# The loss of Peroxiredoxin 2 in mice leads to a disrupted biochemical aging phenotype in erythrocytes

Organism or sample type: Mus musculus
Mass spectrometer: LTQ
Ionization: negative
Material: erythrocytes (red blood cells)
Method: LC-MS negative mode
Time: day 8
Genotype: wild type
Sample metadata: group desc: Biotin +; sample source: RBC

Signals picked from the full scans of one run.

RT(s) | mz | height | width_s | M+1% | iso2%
86 | 420.2 | 1.6e3 | 2 | - | -
86 | 459.1 | 1.3e3 | 2 | - | -
87 | 207.0 | 2.2e3 | 3 | - | -
87 | 363.6 | 1.3e3 | 2 | - | -
87 | 377.0 | 9.0e3 | 2 | 19 | -
87 | 301.1 | 9.7e2 | 2 | - | -
88 | 224.1 | 7.9e3 | 2 | 25 | -
88 | 285.4 | 1.6e3 | 3 | - | -
89 | 259.0 | 1.8e3 | 2 | - | -
89 | 226.1 | 1.0e3 | 8 | - | -
90 | 277.1 | 1.9e3 | 11 | - | -
91 | 254.5 | 6.3e3 | 52 | - | -
91 | 228.0 | 3.8e3 | 2 | - | -
91 | 257.2 | 1.6e3 | 3 | - | -
91 | 301.0 | 1.4e3 | 4 | - | -
92 | 267.1 | 3.6e3 | 2 | 22 | -
92 | 302.1 | 2.6e3 | 2 | 29 | 11
92 | 242.2 | 1.7e3 | 3 | - | -
92 | 244.1 | 1.1e3 | 7 | - | -
92 | 378.2 | 1.9e3 | 2 | - | -
92 | 252.5 | 1.2e3 | 4 | - | -
92 | 350.6 | 1.1e3 | 3 | - | -
93 | 363.1 | 3.5e3 | 2 | - | -
93 | 237.1 | 2.1e3 | 3 | - | -
93 | 364.2 | 2.1e3 | 10 | 31 | -
93 | 246.1 | 1.9e3 | 4 | - | -
93 | 366.5 | 1.1e3 | 2 | - | -
93 | 259.1 | 3.1e3 | 2 | 25 | -
93 | 222.2 | 2.1e3 | 6 | - | -
93 | 355.1 | 1.6e3 | 2 | - | -
94 | 120.4 | 2.8e3 | 6 | - | -
94 | 330.5 | 1.6e3 | 8 | - | -
94 | 160.2 | 1.4e3 | 29 | - | -
94 | 473.2 | 1.0e3 | 4 | - | -
94 | 206.2 | 1.4e3 | 6 | - | -
94 | 328.4 | 9.7e2 | 2 | - | -
95 | 266.4 | 1.2e3 | 8 | - | -
95 | 396.9 | 1.1e3 | 2 | - | -
96 | 282.5 | 1.4e3 | 3 | - | -
96 | 270.2 | 1.3e3 | 14 | - | -
